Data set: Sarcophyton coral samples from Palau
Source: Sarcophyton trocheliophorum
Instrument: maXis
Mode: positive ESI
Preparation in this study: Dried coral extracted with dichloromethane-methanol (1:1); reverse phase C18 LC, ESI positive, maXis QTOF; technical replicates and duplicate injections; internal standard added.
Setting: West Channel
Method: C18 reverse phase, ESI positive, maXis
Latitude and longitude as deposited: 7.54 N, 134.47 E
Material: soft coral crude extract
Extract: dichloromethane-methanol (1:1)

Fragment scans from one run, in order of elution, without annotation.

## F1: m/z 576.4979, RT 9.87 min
| m/z | rel. int. |
|---|---|
| 81.0341 | 13 |
| 95.0529 | 28 |
| 97.0678 | 13 |
| 107.0537 | 14 |
| 109.0701 | 27 |
| 117.0378 | 22 |
| 119.0564 | 19 |
| 121.0726 | 20 |
| 123.0896 | 31 |
| 131.0578 | 18 |
| 133.0738 | 20 |
| 135.0891 | 13 |
| 137.1060 | 14 |
| 145.0741 | 13 |
| 159.0898 | 12 |
| 177.0697 | 14 |
| 215.1597 | 24 |
| 243.1947 | 16 |
| 260.2229 | 100 |
| 261.2276 | 19 |
| 263.2227 | 16 |
| 276.2590 | 15 |
| 278.2343 | 31 |
| 280.2515 | 61 |
| 281.2527 | 22 |
| 323.1845 | 11 |
| 325.2009 | 34 |
| 327.2156 | 32 |
| 344.2830 | 15 |
| 376.3145 | 29 |
| 494.4678 | 13 |
| 510.4679 | 13 |
| 511.4588 | 12 |
| 540.4852 | 13 |
| 573.4517 | 41 |
| 574.4515 | 31 |

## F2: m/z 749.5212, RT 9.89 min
| m/z | rel. int. |
|---|---|
| 109.0688 | 1 |
| 127.0111 | 1 |
| 184.0522 | 7 |
| 185.0565 | 1 |
| 239.2210 | 1 |
| 309.2293 | 1 |
| 313.2640 | 2 |
| 325.2029 | 1 |
| 475.3138 | 1 |
| 493.2753 | 7 |
| 494.2781 | 2 |
| 495.2820 | 1 |
| 497.3055 | 15 |
| 498.3096 | 4 |
| 499.3135 | 1 |
| 746.6007 | 1 |
| 747.5630 | 1 |
| 747.6064 | 1 |
| 749.5200 | 100 |

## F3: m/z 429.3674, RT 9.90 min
| m/z | rel. int. |
|---|---|
| 71.0485 | 2 |
| 91.0203 | 4 |
| 95.0540 | 3 |
| 109.0689 | 4 |
| 123.0878 | 3 |
| 137.0679 | 3 |
| 139.0493 | 4 |
| 149.0710 | 13 |
| 163.0874 | 18 |
| 165.0671 | 100 |
| 166.0712 | 9 |
| 175.0879 | 7 |
| 177.0686 | 20 |
| 177.1089 | 2 |
| 178.0686 | 3 |
| 187.0904 | 4 |
| 189.1048 | 4 |
| 190.0767 | 2 |
| 191.0861 | 18 |
| 191.1227 | 3 |
| 192.0901 | 3 |
| 193.1027 | 6 |
| 201.1045 | 3 |
| 203.0852 | 2 |
| 205.1022 | 19 |
| 215.1210 | 3 |
| 219.1188 | 6 |
| 220.1173 | 2 |
| 226.9355 | 3 |
| 233.1375 | 8 |
| 261.1701 | 3 |
| 303.2188 | 5 |
| 367.1823 | 4 |
| 411.3481 | 3 |
| 427.2953 | 6 |
| 429.3705 | 11 |

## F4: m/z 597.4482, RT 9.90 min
| m/z | rel. int. |
|---|---|
| 107.0535 | 3 |
| 109.0694 | 4 |
| 119.0562 | 3 |
| 121.0729 | 5 |
| 123.0514 | 2 |
| 135.0896 | 3 |
| 137.0704 | 5 |
| 147.0526 | 3 |
| 149.1054 | 3 |
| 158.9400 | 2 |
| 159.0889 | 3 |
| 161.1063 | 6 |
| 163.0885 | 4 |
| 184.8664 | 3 |
| 237.0580 | 6 |
| 276.2514 | 3 |
| 291.1432 | 3 |
| 295.1535 | 4 |
| 313.2657 | 6 |
| 323.1832 | 3 |
| 325.2012 | 8 |
| 326.2080 | 3 |
| 339.1782 | 5 |
| 341.1978 | 36 |
| 342.2007 | 9 |
| 343.2149 | 26 |
| 345.2307 | 8 |
| 529.4289 | 3 |
| 558.0226 | 3 |
| 581.4593 | 5 |
| 582.4393 | 3 |
| 583.4866 | 3 |
| 594.4032 | 2 |
| 594.4513 | 5 |
| 595.4362 | 23 |
| 597.4485 | 100 |

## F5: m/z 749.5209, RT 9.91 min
| m/z | rel. int. |
|---|---|
| 135.0898 | 1 |
| 145.0225 | 1 |
| 184.0517 | 8 |
| 185.0554 | 1 |
| 309.2339 | 1 |
| 313.2622 | 2 |
| 314.2664 | 1 |
| 377.2195 | 1 |
| 475.3221 | 1 |
| 493.2739 | 6 |
| 494.2771 | 2 |
| 495.2859 | 1 |
| 497.3051 | 17 |
| 498.3080 | 5 |
| 499.3127 | 1 |
| 587.4681 | 1 |
| 745.6140 | 1 |
| 746.5149 | 1 |
| 746.5926 | 2 |
| 747.5547 | 1 |
| 749.5202 | 100 |

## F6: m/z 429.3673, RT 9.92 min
| m/z | rel. int. |
|---|---|
| 85.0673 | 3 |
| 109.0734 | 3 |
| 115.0265 | 4 |
| 135.0560 | 6 |
| 137.0660 | 7 |
| 145.0753 | 3 |
| 149.0717 | 17 |
| 159.0939 | 6 |
| 163.0888 | 21 |
| 165.0675 | 100 |
| 166.0699 | 14 |
| 167.0725 | 4 |
| 171.0908 | 3 |
| 172.1031 | 3 |
| 173.0732 | 4 |
| 175.0887 | 8 |
| 176.0961 | 3 |
| 177.0669 | 13 |
| 177.1073 | 3 |
| 187.0885 | 5 |
| 191.0838 | 14 |
| 192.0928 | 5 |
| 201.1051 | 5 |
| 202.1076 | 5 |
| 203.1209 | 4 |
| 205.1019 | 18 |
| 217.1419 | 3 |
| 219.1194 | 12 |
| 233.1334 | 3 |
| 261.1686 | 5 |
| 275.1837 | 4 |
| 367.1872 | 3 |
| 401.3320 | 3 |
| 427.1998 | 3 |
| 427.2956 | 10 |
| 429.3665 | 17 |

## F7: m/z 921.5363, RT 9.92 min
| m/z | rel. int. |
|---|---|
| 305.9680 | 8 |
| 341.1996 | 3 |
| 503.2441 | 2 |
| 549.2067 | 2 |
| 565.1978 | 3 |
| 575.1800 | 2 |
| 582.1996 | 2 |
| 583.2019 | 4 |
| 593.1957 | 7 |
| 594.2026 | 3 |
| 595.1915 | 2 |
| 607.2499 | 3 |
| 611.2068 | 2 |
| 624.2065 | 2 |
| 625.2211 | 100 |
| 626.2241 | 37 |
| 627.2208 | 33 |
| 628.2217 | 9 |
| 639.2834 | 2 |
| 642.2261 | 7 |
| 643.2329 | 43 |
| 644.2322 | 17 |
| 645.2330 | 17 |
| 646.2299 | 5 |
| 749.5188 | 4 |
| 750.5217 | 12 |
| 751.5289 | 3 |
| 903.5232 | 10 |
| 904.5278 | 7 |
| 905.5219 | 7 |
| 906.5322 | 2 |
| 918.5297 | 3 |
| 918.5928 | 2 |
| 919.5624 | 4 |
| 919.6171 | 3 |
| 921.5344 | 11 |

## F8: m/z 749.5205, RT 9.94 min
| m/z | rel. int. |
|---|---|
| 91.0051 | 1 |
| 95.0517 | 1 |
| 127.0098 | 1 |
| 184.0515 | 3 |
| 239.2207 | 1 |
| 309.2310 | 1 |
| 313.2617 | 2 |
| 314.2645 | 1 |
| 475.3239 | 1 |
| 493.2735 | 7 |
| 494.2755 | 2 |
| 497.3053 | 16 |
| 498.3087 | 5 |
| 499.3112 | 1 |
| 746.5927 | 1 |
| 747.5632 | 1 |
| 749.5200 | 100 |

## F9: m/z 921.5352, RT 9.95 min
| m/z | rel. int. |
|---|---|
| 305.9692 | 5 |
| 341.1942 | 5 |
| 497.3021 | 5 |
| 537.1979 | 2 |
| 565.1948 | 4 |
| 567.1965 | 3 |
| 583.2091 | 5 |
| 584.2112 | 2 |
| 593.1941 | 8 |
| 594.1987 | 2 |
| 595.1850 | 3 |
| 603.4019 | 2 |
| 610.2536 | 2 |
| 625.2210 | 100 |
| 626.2230 | 40 |
| 627.2203 | 34 |
| 628.2219 | 9 |
| 629.2206 | 2 |
| 639.2831 | 2 |
| 642.2221 | 11 |
| 643.2345 | 50 |
| 644.2359 | 22 |
| 645.2341 | 12 |
| 646.2289 | 5 |
| 749.5200 | 25 |
| 750.5226 | 30 |
| 751.5260 | 10 |
| 752.5273 | 4 |
| 903.5146 | 8 |
| 904.5336 | 7 |
| 905.5256 | 7 |
| 906.5206 | 3 |
| 918.5231 | 2 |
| 918.5955 | 2 |
| 919.5776 | 3 |
| 921.5364 | 10 |

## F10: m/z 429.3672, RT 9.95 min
| m/z | rel. int. |
|---|---|
| 81.0335 | 4 |
| 93.0371 | 4 |
| 109.0705 | 5 |
| 121.0697 | 4 |
| 133.0736 | 6 |
| 137.0680 | 7 |
| 149.0691 | 8 |
| 151.0505 | 6 |
| 159.0930 | 5 |
| 161.0698 | 7 |
| 163.0883 | 24 |
| 165.0661 | 100 |
| 165.1043 | 4 |
| 166.0715 | 13 |
| 167.0488 | 7 |
| 173.0730 | 6 |
| 173.1089 | 6 |
| 175.0891 | 9 |
| 177.0676 | 17 |
| 178.0720 | 5 |
| 184.8678 | 6 |
| 189.1021 | 4 |
| 191.0842 | 16 |
| 201.1100 | 4 |
| 204.0953 | 3 |
| 205.1019 | 13 |
| 206.1043 | 7 |
| 219.1209 | 18 |
| 233.1304 | 5 |
| 261.1718 | 4 |
| 262.1763 | 4 |
| 303.2298 | 5 |
| 367.1858 | 7 |
| 401.3354 | 6 |
| 427.2936 | 19 |
| 429.3656 | 15 |

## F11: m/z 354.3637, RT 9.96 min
| m/z | rel. int. |
|---|---|
| 74.0234 | 4 |
| 144.9729 | 2 |
| 176.0940 | 3 |
| 242.2302 | 2 |
| 310.3370 | 3 |
| 311.3379 | 2 |
| 352.2807 | 2 |
| 354.3638 | 100 |

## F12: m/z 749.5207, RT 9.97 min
| m/z | rel. int. |
|---|---|
| 91.0068 | 1 |
| 127.0096 | 1 |
| 184.0510 | 3 |
| 239.2220 | 1 |
| 313.2630 | 2 |
| 314.2652 | 1 |
| 471.2903 | 1 |
| 475.3217 | 1 |
| 493.2755 | 7 |
| 494.2763 | 2 |
| 497.3044 | 18 |
| 498.3073 | 5 |
| 499.3079 | 1 |
| 749.5198 | 100 |

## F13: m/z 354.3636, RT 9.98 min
| m/z | rel. int. |
|---|---|
| 161.0690 | 7 |
| 310.3375 | 4 |
| 354.3635 | 100 |

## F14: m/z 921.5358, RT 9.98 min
| m/z | rel. int. |
|---|---|
| 305.9673 | 7 |
| 341.1974 | 3 |
| 343.2134 | 2 |
| 565.1940 | 3 |
| 566.2155 | 2 |
| 583.2078 | 6 |
| 584.2134 | 4 |
| 593.1946 | 8 |
| 594.2011 | 2 |
| 595.2032 | 4 |
| 599.2833 | 2 |
| 608.2519 | 2 |
| 611.2051 | 2 |
| 625.2209 | 100 |
| 626.2241 | 46 |
| 627.2188 | 38 |
| 628.2233 | 13 |
| 629.2145 | 2 |
| 642.2271 | 9 |
| 643.2333 | 50 |
| 644.2327 | 23 |
| 645.2338 | 18 |
| 646.2308 | 7 |
| 749.5231 | 10 |
| 750.5243 | 11 |
| 751.5253 | 3 |
| 757.5776 | 2 |
| 903.5229 | 13 |
| 904.5200 | 8 |
| 905.5209 | 5 |
| 906.5300 | 3 |
| 918.5445 | 4 |
| 918.6448 | 2 |
| 919.5138 | 2 |
| 919.5653 | 4 |
| 921.5449 | 12 |

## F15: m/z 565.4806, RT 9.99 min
| m/z | rel. int. |
|---|---|
| 95.0538 | 4 |
| 121.0719 | 5 |
| 135.0886 | 3 |
| 137.1063 | 9 |
| 147.0893 | 4 |
| 158.9420 | 4 |
| 159.0927 | 4 |
| 161.1123 | 6 |
| 177.0643 | 4 |
| 182.1312 | 4 |
| 185.1089 | 4 |
| 217.1795 | 5 |
| 235.1883 | 6 |
| 239.2183 | 5 |
| 257.2260 | 4 |
| 264.2507 | 8 |
| 282.2683 | 36 |
| 283.2669 | 8 |
| 284.7975 | 4 |
| 299.3071 | 6 |
| 309.2279 | 14 |
| 309.3170 | 4 |
| 310.2342 | 4 |
| 310.2575 | 6 |
| 310.2988 | 30 |
| 311.1847 | 8 |
| 311.3000 | 12 |
| 313.2618 | 100 |
| 314.2654 | 23 |
| 327.3252 | 5 |
| 405.1845 | 4 |
| 477.2110 | 3 |
| 547.4620 | 4 |
| 548.4740 | 4 |
| 562.4155 | 4 |
| 563.4248 | 9 |

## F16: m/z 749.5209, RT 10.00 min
| m/z | rel. int. |
|---|---|
| 81.0340 | 3 |
| 104.0743 | 2 |
| 107.0523 | 3 |
| 123.0902 | 2 |
| 135.0925 | 2 |
| 161.1088 | 3 |
| 165.0659 | 2 |
| 184.0512 | 35 |
| 185.0517 | 3 |
| 218.1838 | 1 |
| 305.1599 | 1 |
| 313.2614 | 3 |
| 341.1997 | 2 |
| 343.2157 | 2 |
| 347.2466 | 2 |
| 361.2634 | 5 |
| 362.2668 | 1 |
| 377.2179 | 3 |
| 383.3600 | 5 |
| 429.2629 | 1 |
| 474.1752 | 2 |
| 493.2739 | 8 |
| 494.2767 | 4 |
| 495.2947 | 2 |
| 497.3043 | 18 |
| 498.3090 | 4 |
| 581.4566 | 2 |
| 583.4196 | 1 |
| 612.5005 | 15 |
| 613.5005 | 7 |
| 689.4894 | 4 |
| 745.6025 | 2 |
| 746.5923 | 8 |
| 747.5199 | 3 |
| 747.5666 | 5 |
| 749.5212 | 100 |

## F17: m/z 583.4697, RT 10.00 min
| m/z | rel. int. |
|---|---|
| 81.0372 | 1 |
| 105.0401 | 2 |
| 109.0740 | 2 |
| 145.0748 | 1 |
| 147.0923 | 3 |
| 163.0916 | 2 |
| 199.1307 | 3 |
| 214.1531 | 2 |
| 215.1608 | 1 |
| 227.1539 | 1 |
| 240.1758 | 1 |
| 259.1297 | 1 |
| 281.2824 | 2 |
| 282.2665 | 1 |
| 285.1048 | 2 |
| 299.1793 | 1 |
| 299.2910 | 3 |
| 309.2038 | 4 |
| 311.2848 | 1 |
| 315.1807 | 2 |
| 324.1931 | 2 |
| 325.2049 | 23 |
| 326.2069 | 4 |
| 327.2166 | 18 |
| 328.2200 | 1 |
| 393.9658 | 1 |
| 513.3827 | 2 |
| 558.0163 | 12 |
| 565.3747 | 2 |
| 565.4604 | 8 |
| 566.4650 | 3 |
| 580.4499 | 3 |
| 580.6258 | 3 |
| 581.2837 | 4 |
| 581.4529 | 24 |
| 583.4682 | 100 |

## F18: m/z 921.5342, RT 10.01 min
| m/z | rel. int. |
|---|---|
| 299.1495 | 2 |
| 305.9669 | 7 |
| 341.2020 | 2 |
| 565.2087 | 2 |
| 583.2120 | 3 |
| 583.2473 | 4 |
| 584.2119 | 3 |
| 585.1990 | 3 |
| 593.1926 | 8 |
| 594.1982 | 3 |
| 595.1875 | 4 |
| 599.2917 | 4 |
| 603.4097 | 3 |
| 609.2204 | 2 |
| 611.2542 | 2 |
| 612.4958 | 6 |
| 613.5015 | 4 |
| 623.2510 | 2 |
| 625.2216 | 100 |
| 626.2238 | 44 |
| 627.2205 | 34 |
| 628.2213 | 11 |
| 629.2242 | 3 |
| 639.2706 | 3 |
| 642.2224 | 10 |
| 643.2335 | 45 |
| 644.2302 | 19 |
| 645.2289 | 16 |
| 646.2373 | 5 |
| 903.5227 | 12 |
| 904.5250 | 6 |
| 905.5221 | 6 |
| 918.5370 | 4 |
| 919.5362 | 4 |
| 919.6530 | 3 |
| 921.5341 | 17 |

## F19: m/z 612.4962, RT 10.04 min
| m/z | rel. int. |
|---|---|
| 152.0053 | 1 |
| 282.2692 | 1 |
| 310.3047 | 1 |
| 325.2052 | 1 |
| 326.2074 | 1 |
| 327.2148 | 1 |
| 332.2455 | 1 |
| 343.2189 | 1 |
| 359.2099 | 1 |
| 555.4361 | 1 |
| 556.4420 | 1 |
| 594.4882 | 1 |
| 609.4160 | 1 |
| 609.4728 | 1 |
| 609.6712 | 1 |
| 610.4693 | 1 |
| 612.4956 | 100 |

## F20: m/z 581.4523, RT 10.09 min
| m/z | rel. int. |
|---|---|
| 79.0184 | 2 |
| 93.0366 | 3 |
| 95.0543 | 2 |
| 105.0398 | 3 |
| 107.0542 | 5 |
| 109.0711 | 2 |
| 121.0720 | 5 |
| 129.0414 | 2 |
| 133.0710 | 3 |
| 135.0904 | 2 |
| 145.0753 | 5 |
| 147.0923 | 6 |
| 157.0780 | 3 |
| 159.0952 | 5 |
| 163.0859 | 2 |
| 171.0937 | 2 |
| 173.1102 | 5 |
| 175.1265 | 2 |
| 185.1098 | 2 |
| 189.1411 | 2 |
| 197.1127 | 2 |
| 201.1424 | 3 |
| 225.1473 | 2 |
| 227.1620 | 2 |
| 267.1956 | 3 |
| 282.2659 | 2 |
| 285.2092 | 3 |
| 323.1863 | 3 |
| 325.2028 | 79 |
| 326.2047 | 20 |
| 327.2181 | 57 |
| 328.2226 | 11 |
| 329.2313 | 3 |
| 578.4459 | 3 |
| 579.4389 | 14 |
| 581.4528 | 100 |

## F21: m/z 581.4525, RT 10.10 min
| m/z | rel. int. |
|---|---|
| 81.0350 | 2 |
| 93.0353 | 2 |
| 95.0528 | 2 |
| 105.0386 | 2 |
| 107.0540 | 9 |
| 119.0571 | 3 |
| 121.0722 | 2 |
| 133.0725 | 5 |
| 135.0891 | 3 |
| 145.0750 | 2 |
| 147.0906 | 5 |
| 157.0755 | 3 |
| 159.0916 | 5 |
| 161.1080 | 3 |
| 169.0788 | 2 |
| 171.0935 | 3 |
| 173.1087 | 4 |
| 174.1130 | 2 |
| 175.1259 | 2 |
| 185.1120 | 4 |
| 187.1262 | 3 |
| 197.1071 | 2 |
| 201.1436 | 3 |
| 211.1290 | 2 |
| 213.1417 | 3 |
| 225.1465 | 3 |
| 227.1628 | 2 |
| 267.1963 | 5 |
| 285.2106 | 2 |
| 325.2026 | 100 |
| 326.2069 | 21 |
| 327.2181 | 34 |
| 328.2234 | 7 |
| 578.4442 | 4 |
| 579.4396 | 6 |
| 581.4520 | 95 |

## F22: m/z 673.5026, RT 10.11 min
| m/z | rel. int. |
|---|---|
| 109.0690 | 2 |
| 147.0893 | 2 |
| 159.0917 | 2 |
| 173.1089 | 2 |
| 201.1421 | 2 |
| 271.2295 | 2 |
| 285.2058 | 2 |
| 286.2151 | 2 |
| 291.2223 | 2 |
| 303.2204 | 6 |
| 315.1846 | 2 |
| 317.2370 | 8 |
| 318.2406 | 3 |
| 327.2141 | 3 |
| 343.2112 | 2 |
| 352.2548 | 3 |
| 355.2091 | 1 |
| 357.2303 | 82 |
| 358.2354 | 20 |
| 359.2361 | 3 |
| 371.2463 | 2 |
| 415.2767 | 2 |
| 416.2541 | 10 |
| 417.2574 | 4 |
| 418.2638 | 2 |
| 608.5007 | 5 |
| 609.5059 | 3 |
| 611.4657 | 4 |
| 612.4917 | 4 |
| 613.4800 | 100 |
| 614.4827 | 41 |
| 615.4876 | 9 |
| 655.4975 | 2 |
| 671.4875 | 9 |
| 671.5931 | 2 |
| 673.5030 | 50 |

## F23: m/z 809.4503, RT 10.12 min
| m/z | rel. int. |
|---|---|
| 109.0700 | 1 |
| 113.1045 | 1 |
| 146.9554 | 3 |
| 158.9389 | 2 |
| 163.1250 | 1 |
| 165.0680 | 1 |
| 175.1302 | 2 |
| 176.9728 | 1 |
| 184.0513 | 4 |
| 196.0529 | 5 |
| 301.2018 | 1 |
| 309.3049 | 1 |
| 327.2158 | 2 |
| 329.0220 | 1 |
| 341.2004 | 2 |
| 383.3658 | 2 |
| 528.1714 | 1 |
| 553.2001 | 10 |
| 554.2014 | 2 |
| 557.4485 | 1 |
| 581.4550 | 2 |
| 583.2512 | 15 |
| 583.4382 | 2 |
| 584.2576 | 5 |
| 585.2700 | 2 |
| 613.4833 | 1 |
| 639.3929 | 1 |
| 643.4856 | 1 |
| 743.5650 | 1 |
| 788.3463 | 2 |
| 805.5228 | 2 |
| 805.6047 | 8 |
| 806.6018 | 8 |
| 807.5309 | 2 |
| 807.6037 | 5 |
| 809.4483 | 100 |

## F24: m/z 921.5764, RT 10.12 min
| m/z | rel. int. |
|---|---|
| 305.9648 | 7 |
| 341.1988 | 9 |
| 342.2027 | 4 |
| 343.2197 | 4 |
| 565.1945 | 4 |
| 565.2382 | 4 |
| 566.2484 | 5 |
| 583.2369 | 10 |
| 583.4380 | 7 |
| 584.2557 | 9 |
| 593.1835 | 6 |
| 595.1987 | 5 |
| 598.2795 | 5 |
| 599.2856 | 8 |
| 600.2897 | 4 |
| 603.4045 | 4 |
| 610.2404 | 6 |
| 611.2543 | 10 |
| 625.2232 | 100 |
| 626.2266 | 31 |
| 627.2198 | 30 |
| 628.2197 | 13 |
| 641.2642 | 4 |
| 642.2299 | 16 |
| 643.2327 | 71 |
| 644.2368 | 38 |
| 645.2349 | 22 |
| 646.2324 | 10 |
| 889.5496 | 4 |
| 903.5252 | 8 |
| 903.5706 | 6 |
| 904.5203 | 5 |
| 905.5362 | 7 |
| 918.5312 | 6 |
| 919.5414 | 8 |
| 921.5640 | 25 |

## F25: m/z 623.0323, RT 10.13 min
| m/z | rel. int. |
|---|---|
| 269.9225 | 4 |
| 287.9333 | 5 |
| 289.9299 | 8 |
| 290.9121 | 5 |
| 291.9254 | 4 |
| 305.1747 | 4 |
| 329.9469 | 4 |
| 331.9441 | 13 |
| 333.9397 | 4 |
| 351.9511 | 11 |
| 353.9457 | 4 |
| 365.2008 | 7 |
| 373.9542 | 4 |
| 391.9641 | 4 |
| 393.9623 | 22 |
| 395.9604 | 4 |
| 411.9723 | 4 |
| 413.9721 | 14 |
| 415.9646 | 15 |
| 455.9827 | 21 |
| 457.9794 | 5 |
| 475.9898 | 21 |
| 477.9858 | 38 |
| 478.9789 | 4 |
| 540.0038 | 89 |
| 541.0072 | 10 |
| 558.0142 | 34 |
| 559.0193 | 5 |
| 623.0322 | 100 |

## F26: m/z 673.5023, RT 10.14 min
| m/z | rel. int. |
|---|---|
| 149.1088 | 1 |
| 218.1329 | 2 |
| 352.2531 | 17 |
| 353.2528 | 4 |
| 355.2141 | 2 |
| 357.2303 | 4 |
| 358.2287 | 1 |
| 371.2469 | 4 |
| 389.2557 | 1 |
| 415.2344 | 1 |
| 416.2533 | 100 |
| 417.2557 | 30 |
| 418.2520 | 6 |
| 419.2593 | 1 |
| 611.4641 | 2 |
| 612.4657 | 1 |
| 613.4768 | 4 |
| 614.4769 | 3 |
| 670.4967 | 1 |
| 670.5517 | 2 |
| 671.4960 | 5 |
| 673.4998 | 8 |

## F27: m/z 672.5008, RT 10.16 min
| m/z | rel. int. |
|---|---|
| 218.1339 | 2 |
| 352.2517 | 18 |
| 353.2554 | 5 |
| 416.2527 | 100 |
| 417.2558 | 26 |
| 418.2529 | 7 |
| 672.4998 | 4 |

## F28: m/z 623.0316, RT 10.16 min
| m/z | rel. int. |
|---|---|
| 289.9301 | 6 |
| 331.9422 | 8 |
| 351.9508 | 8 |
| 369.1939 | 7 |
| 393.9634 | 17 |
| 413.9694 | 12 |
| 415.9654 | 10 |
| 455.9828 | 15 |
| 457.9807 | 5 |
| 475.9876 | 19 |
| 477.9850 | 31 |
| 540.0037 | 82 |
| 541.0069 | 8 |
| 558.0153 | 30 |
| 623.0308 | 100 |

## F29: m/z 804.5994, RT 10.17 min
| m/z | rel. int. |
|---|---|
| 177.1039 | 1 |
| 184.0502 | 2 |
| 196.0538 | 1 |
| 197.0580 | 1 |
| 301.1695 | 1 |
| 309.1051 | 1 |
| 327.2186 | 2 |
| 341.1817 | 1 |
| 343.2209 | 2 |
| 376.3228 | 1 |
| 441.2848 | 1 |
| 471.3304 | 1 |
| 475.1679 | 1 |
| 476.1756 | 1 |
| 485.3811 | 1 |
| 496.1560 | 1 |
| 499.3445 | 2 |
| 500.3332 | 1 |
| 515.3239 | 1 |
| 524.2051 | 4 |
| 525.2053 | 1 |
| 526.2100 | 2 |
| 527.2092 | 1 |
| 553.1984 | 1 |
| 576.4957 | 3 |
| 577.4944 | 2 |
| 583.2479 | 1 |
| 737.5413 | 1 |
| 783.5947 | 1 |
| 784.5726 | 1 |
| 800.5980 | 1 |
| 801.6027 | 8 |
| 802.0979 | 2 |
| 802.6031 | 7 |
| 802.6492 | 6 |
| 804.6007 | 100 |

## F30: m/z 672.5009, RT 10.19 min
| m/z | rel. int. |
|---|---|
| 218.1333 | 2 |
| 352.2517 | 20 |
| 353.2554 | 6 |
| 416.2527 | 100 |
| 417.2561 | 29 |
| 418.2529 | 7 |
| 419.2534 | 1 |
| 672.5005 | 3 |

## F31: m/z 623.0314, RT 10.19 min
| m/z | rel. int. |
|---|---|
| 269.9227 | 4 |
| 289.9295 | 6 |
| 291.9272 | 3 |
| 311.9348 | 4 |
| 331.9424 | 10 |
| 351.9513 | 7 |
| 367.2157 | 4 |
| 373.9567 | 5 |
| 393.9631 | 17 |
| 413.9696 | 10 |
| 415.9649 | 10 |
| 455.9807 | 13 |
| 457.9788 | 5 |
| 475.9880 | 18 |
| 477.9852 | 28 |
| 478.9808 | 5 |
| 540.0035 | 76 |
| 541.0084 | 8 |
| 558.0141 | 28 |
| 558.4820 | 8 |
| 559.0202 | 4 |
| 623.0316 | 100 |

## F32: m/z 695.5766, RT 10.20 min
| m/z | rel. int. |
|---|---|
| 107.0561 | 8 |
| 108.0163 | 55 |
| 133.0736 | 5 |
| 135.0890 | 22 |
| 137.1063 | 6 |
| 149.1065 | 8 |
| 163.1244 | 11 |
| 170.0416 | 8 |
| 173.1084 | 5 |
| 175.1252 | 9 |
| 187.1246 | 9 |
| 189.1439 | 22 |
| 203.1594 | 6 |
| 205.1390 | 9 |
| 206.1427 | 5 |
| 213.1447 | 8 |
| 231.1593 | 12 |
| 234.1697 | 5 |
| 245.2093 | 17 |
| 248.1843 | 68 |
| 249.1880 | 12 |
| 269.2097 | 8 |
| 274.2021 | 17 |
| 287.2220 | 30 |
| 294.1734 | 6 |
| 312.1862 | 38 |
| 330.2687 | 100 |
| 331.2714 | 27 |
| 389.2600 | 10 |
| 394.2721 | 12 |
| 438.2932 | 5 |
| 558.4850 | 25 |
| 559.4895 | 10 |
| 692.4718 | 5 |
| 692.5290 | 11 |
| 693.5249 | 19 |

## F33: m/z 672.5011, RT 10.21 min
| m/z | rel. int. |
|---|---|
| 150.0640 | 1 |
| 218.1331 | 2 |
| 352.2516 | 24 |
| 353.2549 | 7 |
| 354.2608 | 1 |
| 416.2527 | 100 |
| 417.2563 | 25 |
| 418.2531 | 6 |
| 672.5000 | 11 |

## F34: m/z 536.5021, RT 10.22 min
| m/z | rel. int. |
|---|---|
| 94.0320 | 3 |
| 121.0719 | 1 |
| 133.0739 | 1 |
| 245.2113 | 1 |
| 250.2373 | 8 |
| 251.2403 | 2 |
| 256.2479 | 3 |
| 262.2379 | 100 |
| 263.2412 | 20 |
| 264.2452 | 2 |
| 280.2499 | 18 |
| 281.2532 | 4 |
| 500.4794 | 1 |
| 518.4899 | 3 |
| 519.4925 | 1 |

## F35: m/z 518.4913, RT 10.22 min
| m/z | rel. int. |
|---|---|
| 94.0311 | 2 |
| 95.0519 | 2 |
| 105.0399 | 1 |
| 119.0556 | 2 |
| 121.0725 | 1 |
| 133.0741 | 2 |
| 135.0880 | 1 |
| 147.0914 | 1 |
| 245.2109 | 2 |
| 250.2358 | 10 |
| 251.2411 | 1 |
| 256.2501 | 4 |
| 262.2379 | 100 |
| 263.2411 | 20 |
| 264.2459 | 2 |
| 280.2487 | 20 |
| 281.2547 | 5 |
| 352.3161 | 1 |
| 500.4771 | 3 |
| 501.4870 | 1 |
| 518.4946 | 2 |

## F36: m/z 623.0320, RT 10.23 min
| m/z | rel. int. |
|---|---|
| 269.9214 | 4 |
| 287.9353 | 4 |
| 289.9288 | 3 |
| 291.9252 | 4 |
| 307.1909 | 8 |
| 311.9351 | 4 |
| 331.9466 | 8 |
| 333.9402 | 4 |
| 351.9503 | 6 |
| 353.9484 | 4 |
| 367.2141 | 22 |
| 368.2180 | 5 |
| 373.9563 | 3 |
| 393.9626 | 15 |
| 413.9701 | 10 |
| 415.9655 | 11 |
| 455.9803 | 12 |
| 457.9774 | 5 |
| 475.9906 | 21 |
| 477.9861 | 29 |
| 540.0042 | 75 |
| 541.0094 | 6 |
| 558.0148 | 25 |
| 558.4834 | 50 |
| 559.4865 | 11 |
| 623.0315 | 100 |

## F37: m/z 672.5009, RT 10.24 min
| m/z | rel. int. |
|---|---|
| 150.0636 | 1 |
| 218.1328 | 2 |
| 352.2516 | 30 |
| 353.2554 | 8 |
| 354.2593 | 1 |
| 401.2279 | 1 |
| 416.2528 | 100 |
| 417.2564 | 27 |
| 418.2538 | 6 |
| 672.5006 | 17 |

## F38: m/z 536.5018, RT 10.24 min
| m/z | rel. int. |
|---|---|
| 94.0315 | 3 |
| 95.0528 | 1 |
| 119.0562 | 1 |
| 121.0724 | 1 |
| 133.0736 | 1 |
| 193.1742 | 1 |
| 245.2100 | 1 |
| 250.2366 | 8 |
| 251.2387 | 2 |
| 256.2467 | 4 |
| 262.2378 | 100 |
| 263.2413 | 19 |
| 264.2443 | 2 |
| 280.2496 | 19 |
| 281.2531 | 4 |
| 500.4809 | 1 |
| 518.4905 | 2 |

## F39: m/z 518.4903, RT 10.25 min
| m/z | rel. int. |
|---|---|
| 94.0312 | 3 |
| 109.0707 | 1 |
| 119.0569 | 1 |
| 121.0720 | 2 |
| 122.0691 | 1 |
| 133.0754 | 2 |
| 135.0897 | 1 |
| 149.1051 | 1 |
| 245.2093 | 1 |
| 250.2373 | 8 |
| 251.2407 | 1 |
| 256.2461 | 3 |
| 257.2545 | 2 |
| 262.2380 | 100 |
| 263.2407 | 19 |
| 264.2451 | 2 |
| 280.2500 | 20 |
| 281.2519 | 4 |
| 515.3513 | 2 |
| 518.4940 | 3 |

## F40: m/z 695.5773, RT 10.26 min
| m/z | rel. int. |
|---|---|
| 93.0359 | 5 |
| 107.0563 | 5 |
| 108.0169 | 44 |
| 119.0541 | 5 |
| 135.0898 | 10 |
| 149.1066 | 4 |
| 161.1079 | 5 |
| 163.0890 | 5 |
| 163.1239 | 8 |
| 170.0409 | 4 |
| 177.1429 | 5 |
| 182.1337 | 4 |
| 189.1438 | 18 |
| 205.1387 | 9 |
| 206.1429 | 5 |
| 231.1596 | 8 |
| 245.2119 | 15 |
| 246.2165 | 5 |
| 248.1848 | 66 |
| 249.1881 | 10 |
| 269.2129 | 12 |
| 274.2039 | 20 |
| 287.2255 | 19 |
| 312.1874 | 33 |
| 313.1928 | 6 |
| 330.2695 | 100 |
| 331.2697 | 21 |
| 338.1987 | 5 |
| 393.2863 | 5 |
| 394.2719 | 9 |
| 416.2577 | 7 |
| 558.4844 | 72 |
| 559.4935 | 20 |
| 692.4824 | 5 |
| 692.5448 | 4 |
| 693.5108 | 7 |
